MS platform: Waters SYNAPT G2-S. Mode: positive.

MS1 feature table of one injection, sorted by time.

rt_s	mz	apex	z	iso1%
862	324.149	6.0e2	-	-
862	715.345	4.7e2	-	-
862	870.433	4.5e2	-	-
864	326.374	5.7e2	-	-
864	577.240	4.4e2	-	-
865	351.150	5.5e2	-	-
865	745.354	4.9e2	-	-
865	739.364	4.7e2	-	-
865	915.444	4.5e2	-	-
865	324.143	4.6e2	-	-
865	848.420	4.4e2	-	-
865	758.327	5.6e2	-	-
865	268.295	5.4e2	-	-
865	657.314	4.7e2	-	-
865	644.268	4.4e2	-	-
866	833.226	6.1e2	-	-
866	409.180	4.6e2	-	-
866	702.322	4.5e2	-	-
866	329.098	4.4e2	-	-
866	616.255	4.3e2	-	-
866	258.276	5.4e2	-	-
866	710.348	4.6e2	-	-
866	702.308	4.6e2	-	-
866	505.227	6.5e2	-	-
866	767.385	4.7e2	-	-
866	565.267	4.4e2	-	-
866	546.208	4.4e2	-	-
867	659.237	8.5e2	-	-
867	715.302	6.3e2	-	-
867	635.298	6.1e2	-	-
867	742.361	5.4e2	-	-
867	730.273	6.9e2	-	-
867	777.375	4.8e2	-	-
867	887.430	4.7e2	-	-
867	320.111	4.4e2	-	-
867	630.269	7.4e2	-	-
868	533.239	7.2e2	-	-
868	416.150	6.7e2	-	-
868	648.279	5.9e2	-	-
868	849.415	5.0e2	-	-
868	772.354	4.8e2	-	-
868	444.172	8.5e2	-	-
868	706.342	7.6e2	-	-
868	576.264	5.6e2	-	-
868	452.200	5.3e2	-	-
868	802.404	5.0e2	-	-
868	241.268	4.8e2	-	-
868	489.200	4.7e2	-	-
868	399.351	4.4e2	-	-
868	412.213	4.5e2	-	-
869	745.342	9.1e2	1	50
869	574.237	4.7e2	-	-
869	843.387	4.5e2	-	-
869	615.201	4.3e2	-	-
870	304.082	5.5e2	-	-
870	170.975	6.4e2	-	-
870	884.436	5.5e2	-	-
870	551.254	4.5e2	-	-
870	741.363	4.4e2	-	-
870	621.282	6.3e2	-	-
870	745.364	5.6e2	-	-
870	467.226	5.2e2	-	-
870	309.005	4.6e2	-	-
870	611.175	4.5e2	-	-
870	785.334	8.8e2	-	-
870	560.229	7.5e2	-	-
870	741.301	5.7e2	-	-
870	801.307	5.2e2	-	-
870	616.253	5.1e2	-	-
871	356.111	7.8e2	-	-
871	329.108	6.6e2	-	-
871	845.414	6.3e2	-	-
871	589.204	5.6e2	-	-
871	268.296	5.0e2	-	-
871	433.158	5.0e2	-	-
871	324.150	6.4e2	-	-
871	757.370	6.0e2	-	-
871	764.372	5.1e2	-	-
871	760.204	4.9e2	-	-
871	364.136	4.8e2	-	-
871	647.303	7.5e2	-	-
871	156.960	7.3e2	-	-
871	577.245	7.3e2	-	-
871	739.373	5.5e2	-	-
872	564.260	8.5e2	-	-
872	710.359	5.8e2	-	-
872	556.234	5.7e2	-	-
872	486.186	5.4e2	-	-
872	741.858	5.3e2	-	-
872	280.092	5.2e2	-	-
872	687.288	5.0e2	-	-
872	903.445	4.7e2	-	-
872	701.313	4.5e2	1	69
872	400.137	6.9e2	-	-
872	286.306	4.4e2	-	-
872	564.264	7.1e2	-	-
872	781.384	5.6e2	-	-
873	270.141	5.1e2	-	-
873	786.344	4.8e2	-	-
873	241.268	5.5e2	-	-
873	870.430	5.1e2	-	-
873	324.142	4.9e2	-	-
873	671.323	5.4e2	-	-
873	573.236	4.7e2	-	-
874	462.182	7.1e2	-	-
874	772.341	6.6e2	-	-
874	574.240	6.2e2	-	-
874	975.487	4.5e2	-	-
874	719.317	5.1e2	-	-
874	462.202	4.7e2	-	-
874	707.339	4.7e2	-	-
874	935.469	4.4e2	-	-
874	824.415	4.3e2	-	-
874	515.530	5.4e2	-	-
874	923.459	5.1e2	-	-
874	439.213	4.5e2	-	-
874	706.346	7.3e2	-	-
874	843.372	5.9e2	-	-
874	349.324	5.3e2	-	-
874	545.215	4.8e2	-	-
875	758.216	7.4e2	-	-
875	687.288	5.3e2	-	-
875	714.304	8.2e2	-	-
875	675.311	7.8e2	-	-
875	172.041	4.4e2	-	-
875	834.223	6.2e2	-	-
875	586.281	6.1e2	-	-
875	556.234	5.9e2	-	-
875	502.192	4.8e2	-	-
876	493.228	7.2e2	-	-
876	364.137	6.6e2	-	-
876	324.145	5.3e2	-	-
876	258.275	4.8e2	-	-
876	692.350	7.0e2	-	-
876	319.127	6.5e2	-	-
876	761.204	4.9e2	-	-
876	696.340	4.6e2	-	-
876	659.236	7.9e2	-	-
876	763.377	5.6e2	-	-
876	485.197	5.2e2	-	-
876	817.410	4.9e2	-	-
876	326.374	4.9e2	-	-
877	452.201	6.2e2	-	-
877	823.402	4.7e2	-	-
877	589.207	4.3e2	-	-
877	286.305	5.0e2	-	-
877	688.300	4.7e2	-	-
878	621.282	7.1e2	-	-
878	444.178	5.5e2	-	-
878	296.290	5.4e2	-	-
878	616.254	4.5e2	-	-
878	515.211	8.0e2	-	-
878	739.378	6.6e2	-	-
878	631.273	5.3e2	-	-
878	467.227	5.2e2	-	-
878	838.415	4.7e2	-	-
878	577.248	7.1e2	-	-
878	752.225	6.8e2	-	-
878	715.347	5.8e2	-	-
878	869.418	5.4e2	-	-
878	707.337	5.2e2	-	-
878	813.383	4.6e2	-	-
878	764.374	7.8e2	-	-
878	375.093	6.7e2	-	-
878	576.261	5.7e2	-	-
878	524.217	4.5e2	-	-
878	551.246	4.5e2	-	-
881	270.142	5.1e2	-	-
881	564.262	6.9e2	-	-
881	268.295	4.4e2	-	-
881	742.354	6.3e2	-	-
882	242.281	4.9e2	-	-
882	693.335	4.4e2	-	-
882	671.316	5.9e2	-	-
882	604.279	5.8e2	-	-
882	949.472	4.5e2	-	-
882	816.386	8.3e2	-	-
882	848.409	4.5e2	1	77
882	630.272	8.0e2	-	-
882	591.271	6.2e2	-	-
882	662.307	5.9e2	-	-
882	280.113	5.7e2	-	-
883	671.325	5.2e2	-	-
883	706.347	5.0e2	-	-
883	856.421	4.5e2	-	-
883	417.163	7.8e2	-	-
883	648.285	5.8e2	-	-
883	752.368	5.3e2	-	-
883	599.227	5.0e2	-	-
883	564.260	6.7e2	-	-
883	812.334	4.7e2	-	-
883	858.414	4.5e2	-	-
883	586.249	4.4e2	-	-
884	324.149	5.4e2	-	-
884	702.300	4.4e2	-	-
884	462.183	7.6e2	-	-
884	374.336	5.9e2	-	-
884	489.183	5.9e2	-	-
884	557.220	5.7e2	-	-
884	1003.496	7.1e2	-	-
